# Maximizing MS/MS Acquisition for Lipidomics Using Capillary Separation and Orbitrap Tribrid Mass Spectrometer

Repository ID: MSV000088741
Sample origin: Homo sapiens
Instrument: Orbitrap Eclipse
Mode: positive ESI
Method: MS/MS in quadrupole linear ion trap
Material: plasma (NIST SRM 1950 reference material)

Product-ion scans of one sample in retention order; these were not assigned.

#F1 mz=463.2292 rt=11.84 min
(73.0460, 14)
(91.0400, 17)
(118.9980, 9)
(133.0340, 48)
(141.0300, 6)
(148.9710, 17)
(150.9771, 14)
(166.8391, 6)
(167.1590, 5)
(171.0671, 6)
(222.9651, 8)
(225.0381, 6)
(226.9330, 7)
(284.1160, 5)
(312.7021, 11)
(327.0030, 6)
(335.1691, 10)
(341.2691, 5)
(342.7910, 11)
(343.1211, 7)
(344.8451, 8)
(358.9200, 32)
(359.7110, 6)
(360.1390, 14)
(361.0190, 100)
(429.3500, 7)
(431.2120, 39)
(447.1641, 12)

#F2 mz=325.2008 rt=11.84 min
(57.0191, 77)
(69.0450, 35)
(71.0880, 30)
(83.0090, 35)
(91.0190, 27)
(95.0630, 33)
(97.0060, 20)
(99.0220, 33)
(109.0540, 42)
(123.1040, 46)
(132.9630, 100)
(135.0720, 28)
(136.9860, 41)
(151.1840, 32)
(163.0870, 20)
(164.9720, 32)
(179.0181, 19)
(188.9841, 39)
(203.0991, 28)
(213.1720, 21)
(242.9831, 26)
(261.1030, 31)
(264.9660, 58)
(267.0070, 57)
(269.1630, 36)
(279.2930, 38)
(295.1120, 20)
(307.1051, 79)

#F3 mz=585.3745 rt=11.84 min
(102.0670, 100)
(120.1280, 14)
(123.0631, 49)
(133.0031, 18)
(145.0971, 11)
(184.1200, 48)
(202.1060, 93)
(216.2151, 36)
(217.1220, 14)
(257.0000, 29)
(284.1941, 66)
(285.3251, 22)
(298.2380, 15)
(324.0750, 11)
(337.2740, 12)
(357.3531, 11)
(371.2731, 71)
(379.0521, 13)
(385.1011, 18)
(385.4200, 43)
(389.0500, 13)
(437.1651, 37)
(445.0300, 23)
(465.3501, 13)
(481.1571, 12)
(485.3331, 22)
(511.3070, 12)
(539.1490, 29)

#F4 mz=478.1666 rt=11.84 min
(102.1200, 28)
(123.1210, 54)
(143.1191, 22)
(148.8820, 33)
(150.0520, 30)
(167.0630, 33)
(168.0040, 21)
(202.0141, 100)
(221.1671, 26)
(221.9630, 39)
(223.0510, 33)
(224.1251, 30)
(225.0170, 35)
(226.0901, 44)
(227.1301, 28)
(228.1070, 18)
(238.9650, 21)
(240.8970, 19)
(284.7120, 18)
(297.1581, 29)
(300.1041, 26)
(300.9890, 33)
(302.0690, 45)
(334.6951, 46)
(355.7630, 20)
(372.1280, 75)
(461.0420, 19)
(461.4481, 19)

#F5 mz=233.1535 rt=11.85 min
(56.9831, 100)
(58.9820, 60)
(69.0290, 25)
(80.9321, 20)
(83.0251, 21)
(90.9710, 17)
(105.0400, 53)
(107.0231, 21)
(118.9460, 38)
(121.0810, 33)
(123.0350, 21)
(131.0651, 54)
(135.0490, 22)
(144.9720, 48)
(149.0171, 42)
(159.0001, 52)
(161.9640, 16)
(163.0321, 28)
(164.9051, 36)
(168.0160, 18)
(173.2001, 48)
(175.1491, 35)
(177.0290, 80)
(187.0081, 47)
(191.0210, 38)
(197.1290, 24)
(205.0111, 25)
(215.1810, 91)

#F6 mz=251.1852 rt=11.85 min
(56.9861, 59)
(58.9070, 100)
(59.9050, 30)
(69.0330, 10)
(80.9420, 16)
(82.9980, 10)
(86.9930, 10)
(94.9700, 27)
(98.9801, 35)
(101.0090, 39)
(106.1341, 12)
(106.8670, 11)
(120.1160, 16)
(121.0630, 24)
(122.1040, 9)
(140.0280, 13)
(148.9710, 49)
(149.9560, 19)
(151.0850, 14)
(163.0860, 13)
(182.0900, 15)
(195.8730, 27)
(196.1850, 35)
(206.1340, 35)
(224.0910, 58)
(234.1491, 35)
(235.1100, 84)
(237.2940, 11)

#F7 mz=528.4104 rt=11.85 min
(88.9720, 6)
(114.0851, 100)
(119.0551, 19)
(133.1251, 9)
(327.2610, 5)

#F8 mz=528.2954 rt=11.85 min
(88.9580, 8)
(102.1410, 12)
(113.9891, 100)
(114.9550, 37)
(116.9920, 5)
(119.0520, 27)
(120.1380, 8)
(123.0331, 16)
(133.0380, 10)
(184.1580, 5)
(254.9450, 4)
(285.1611, 5)
(382.9240, 5)
(399.2530, 4)
(405.3871, 6)
(469.1051, 5)

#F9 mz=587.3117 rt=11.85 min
(72.9170, 4)
(100.0790, 17)
(108.9620, 6)
(118.9740, 13)
(120.1371, 5)
(123.0081, 5)
(133.1060, 10)
(172.9991, 28)
(174.1210, 100)
(227.1160, 9)
(246.9601, 5)
(262.1240, 4)
(281.1880, 8)
(373.7771, 4)
(399.1290, 19)
(437.4270, 6)
(438.0560, 15)
(538.3150, 5)
(552.2261, 5)
(553.3940, 9)
(553.8790, 5)
(569.1340, 5)
(570.3900, 9)

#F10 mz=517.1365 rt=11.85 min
(85.0920, 5)
(102.1090, 100)
(103.1350, 27)
(119.1490, 19)
(120.0461, 11)
(202.1080, 5)
(225.0270, 5)
(239.0170, 5)

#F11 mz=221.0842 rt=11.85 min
(72.9840, 6)
(91.0590, 6)
(148.9980, 100)
(177.0141, 6)
(208.9881, 5)

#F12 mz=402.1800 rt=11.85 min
(72.9421, 12)
(90.9840, 8)
(91.9611, 6)
(99.0281, 100)
(100.0301, 53)
(123.0421, 9)
(128.9491, 13)
(149.0231, 16)
(150.0110, 11)
(166.9880, 14)
(168.0030, 13)
(184.9261, 15)
(202.0621, 6)
(221.0920, 22)
(222.1450, 34)
(225.0160, 74)
(225.9801, 87)
(227.0280, 11)
(238.9270, 35)
(240.0230, 53)
(282.1720, 6)
(295.1291, 13)
(295.9580, 61)
(300.0421, 26)
(313.1900, 7)
(314.0930, 19)
(367.2380, 5)
(385.2130, 6)

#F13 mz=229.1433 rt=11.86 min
(54.9600, 15)
(56.9960, 7)
(68.9980, 26)
(83.0820, 10)
(88.0770, 11)
(97.0240, 4)
(100.0960, 100)
(107.9960, 19)
(114.1050, 16)
(115.0410, 11)
(123.1600, 5)
(142.1090, 7)
(144.9830, 4)
(150.9600, 6)
(158.9830, 4)
(172.9660, 6)

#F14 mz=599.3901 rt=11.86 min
(80.9780, 12)
(84.0220, 15)
(89.0281, 12)
(102.0590, 51)
(119.1020, 21)
(123.0440, 63)
(123.9980, 7)
(133.0260, 28)
(168.1510, 8)
(184.1751, 80)
(185.1800, 11)
(196.0921, 8)
(196.8900, 9)
(216.1740, 47)
(245.2690, 8)
(298.1520, 100)
(302.2431, 19)
(341.0110, 9)
(385.1431, 47)
(408.9321, 7)
(416.0910, 11)
(436.1040, 11)
(437.1980, 74)
(476.7820, 8)
(477.2730, 9)
(499.4150, 15)
(521.1960, 8)
(569.4920, 11)

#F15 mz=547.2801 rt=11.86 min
(116.0720, 5)
(119.1220, 11)
(133.0491, 100)
(134.0331, 34)
(530.2000, 5)

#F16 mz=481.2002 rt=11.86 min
(195.0501, 5)
(329.2670, 7)
(347.2390, 11)
(463.2201, 100)

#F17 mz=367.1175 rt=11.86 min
(56.9190, 4)
(83.9700, 4)
(84.9520, 12)
(116.9090, 6)
(129.9970, 4)
(132.9841, 5)
(142.8621, 4)
(145.1011, 4)
(164.8590, 4)
(184.9361, 5)
(193.0441, 5)
(196.9581, 10)
(201.1711, 4)
(202.0491, 7)
(203.0280, 100)
(226.0490, 44)
(243.9940, 91)
(261.9630, 7)
(279.1541, 6)
(285.1650, 5)
(292.9041, 7)
(303.3050, 6)
(307.1400, 13)
(311.2301, 6)
(349.1440, 10)

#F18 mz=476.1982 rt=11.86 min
(72.9960, 25)
(102.0581, 35)
(123.0760, 47)
(149.0760, 46)
(166.9211, 24)
(168.9911, 27)
(184.0761, 26)
(202.0990, 100)
(221.0641, 55)
(223.1340, 28)
(224.0470, 31)
(224.9880, 44)
(225.9670, 27)
(226.9420, 34)
(228.0250, 29)
(239.1761, 25)
(239.9240, 26)
(241.1450, 76)
(242.0621, 40)
(284.0571, 44)
(285.0270, 48)
(298.0870, 30)
(300.0570, 36)
(301.9840, 25)
(302.3650, 26)
(371.1941, 41)
(372.1230, 39)
(384.9970, 26)

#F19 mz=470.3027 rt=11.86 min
(59.0081, 3)
(84.0630, 3)
(87.1060, 4)
(100.0340, 3)
(123.0871, 5)
(123.9650, 2)
(133.0930, 4)
(141.8330, 2)
(142.1891, 5)
(166.1890, 2)
(175.1360, 3)
(184.1290, 42)
(185.0690, 2)
(191.1471, 2)
(320.0551, 3)
(370.2231, 16)
(371.3641, 2)
(381.3710, 2)
(399.2380, 3)
(417.1460, 4)
(452.2950, 2)
(453.1420, 3)
(470.2980, 100)

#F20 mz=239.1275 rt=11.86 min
(54.9801, 11)
(57.0510, 36)
(67.0050, 9)
(69.0840, 14)
(73.0890, 29)
(81.0490, 11)
(84.9671, 14)
(89.0940, 31)
(91.0070, 43)
(95.0940, 22)
(105.0311, 28)
(107.0191, 8)
(109.0350, 21)
(113.0791, 8)
(119.1220, 14)
(123.1000, 21)
(133.0320, 18)
(137.0590, 20)
(151.1430, 12)
(163.1120, 15)
(165.0110, 16)
(179.0050, 17)
(183.1090, 11)
(193.2200, 19)
(196.9940, 10)
(203.2250, 9)
(207.0550, 17)
(221.0150, 100)

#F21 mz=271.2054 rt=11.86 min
(54.8961, 47)
(56.9410, 61)
(67.0580, 29)
(69.0271, 35)
(71.0190, 34)
(80.9750, 26)
(85.0441, 20)
(88.0990, 51)
(95.0740, 62)
(97.0270, 20)
(99.0810, 37)
(109.1000, 39)
(129.9910, 35)
(142.1520, 100)
(145.0921, 25)
(158.9920, 37)
(160.9870, 17)
(169.0420, 22)
(187.2321, 15)
(193.1111, 20)
(197.1441, 46)
(201.0591, 19)
(211.2180, 18)
(213.0930, 17)
(215.1250, 31)
(225.0650, 25)
(229.0980, 32)
(253.0500, 50)

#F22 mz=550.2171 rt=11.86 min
(149.1210, 19)
(151.0190, 31)
(167.1001, 22)
(221.0840, 67)
(222.0661, 57)
(223.0791, 43)
(224.1460, 28)
(225.1340, 52)
(225.9900, 48)
(227.0900, 50)
(238.7420, 30)
(239.1850, 74)
(240.0260, 59)
(241.1030, 100)
(242.0000, 30)
(295.9711, 19)
(297.0630, 46)
(298.0620, 32)
(299.0320, 28)
(299.9601, 40)
(301.0200, 44)
(302.0630, 28)
(356.0130, 24)
(371.0960, 33)
(372.1480, 48)
(493.2660, 20)
(517.1740, 19)
(535.2361, 23)

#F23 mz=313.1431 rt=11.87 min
(54.9351, 82)
(55.9080, 17)
(56.9320, 36)
(69.0131, 28)
(71.0940, 34)
(81.0180, 48)
(82.0461, 24)
(91.0301, 79)
(91.9870, 33)
(93.0731, 23)
(95.0791, 15)
(97.0690, 30)
(105.0350, 21)
(121.1210, 58)
(123.0640, 23)
(133.1200, 29)
(139.0540, 100)
(149.0470, 100)
(150.0130, 19)
(150.9430, 23)
(185.0830, 31)
(187.0611, 68)
(203.0970, 87)
(225.0551, 33)
(226.1540, 92)
(227.0970, 20)
(255.1570, 12)
(297.1880, 14)

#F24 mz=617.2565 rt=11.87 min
(120.0680, 5)
(123.1001, 12)
(133.0150, 4)
(180.9390, 6)
(201.8930, 7)
(216.0120, 5)
(394.9181, 6)
(432.6600, 6)
(437.2970, 100)
(496.8600, 6)
(498.6741, 4)
(545.8281, 5)
(599.1620, 5)
(603.5760, 5)

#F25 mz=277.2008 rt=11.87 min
(54.9850, 16)
(56.8980, 57)
(68.9100, 14)
(81.1040, 26)
(83.0450, 12)
(89.0630, 12)
(99.0661, 15)
(107.0250, 14)
(109.0580, 28)
(123.1010, 16)
(133.0181, 98)
(137.0940, 19)
(145.0870, 14)
(149.0341, 15)
(157.0430, 45)
(159.0990, 25)
(160.9420, 25)
(164.9621, 35)
(171.0641, 69)
(175.1181, 15)
(177.0830, 13)
(179.1560, 19)
(193.1380, 16)
(203.1060, 31)
(219.0290, 14)
(221.0480, 91)
(235.1761, 100)
(259.1910, 17)

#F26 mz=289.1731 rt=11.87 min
(54.9390, 26)
(56.9561, 21)
(68.9940, 28)
(81.0910, 24)
(84.9920, 21)
(93.0070, 23)
(95.0350, 51)
(99.0110, 98)
(109.0431, 36)
(121.0550, 95)
(123.1610, 21)
(135.0740, 22)
(148.0870, 89)
(149.1080, 28)
(158.9601, 24)
(161.1090, 20)
(165.0040, 26)
(166.0640, 34)
(173.0780, 30)
(201.2490, 22)
(215.1550, 32)
(229.2061, 39)
(233.0611, 20)
(243.1560, 31)
(247.1271, 29)
(253.1701, 27)
(261.2060, 23)
(271.1950, 100)

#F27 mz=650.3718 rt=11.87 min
(97.0670, 4)
(103.9840, 26)
(109.1051, 4)
(123.1630, 7)
(158.9750, 7)
(164.8230, 8)
(175.0081, 7)
(183.9531, 13)
(208.9680, 5)
(236.1310, 100)
(245.1330, 6)
(262.9830, 5)
(284.0291, 6)
(361.9960, 10)
(414.7101, 7)
(416.3641, 5)
(436.5350, 5)
(437.1351, 15)
(451.1820, 5)
(453.1910, 5)
(472.7420, 5)
(477.9770, 5)
(492.0490, 9)
(518.0630, 5)
(573.0640, 6)
(589.4130, 5)
(591.3000, 5)
(641.6010, 5)

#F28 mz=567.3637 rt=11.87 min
(99.0301, 15)
(106.9011, 12)
(119.0930, 26)
(122.8430, 23)
(153.0120, 18)
(165.8241, 11)
(202.1501, 48)
(216.0881, 11)
(221.9820, 11)
(274.9510, 13)
(284.0800, 59)
(285.1071, 16)
(305.9220, 20)
(309.0031, 11)
(339.3180, 12)
(366.7350, 17)
(367.0390, 12)
(385.0731, 12)
(393.0561, 12)
(426.2680, 16)
(445.1450, 13)
(476.2700, 12)
(485.2480, 100)
(485.7680, 16)
(507.3581, 27)
(526.4780, 43)
(540.5720, 15)
(549.1580, 11)

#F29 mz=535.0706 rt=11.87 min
(73.0050, 4)
(122.1080, 18)
(123.0561, 5)
(149.0511, 21)
(166.9801, 16)
(221.1520, 7)
(222.9760, 8)
(239.1020, 6)
(281.1310, 19)
(299.0461, 100)
(344.9450, 14)
(358.9780, 11)
(415.0680, 39)
(503.1260, 9)

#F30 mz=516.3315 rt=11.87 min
(85.0570, 9)
(102.1220, 100)
(103.1251, 32)
(119.0591, 21)
(120.0770, 10)
(135.0350, 4)
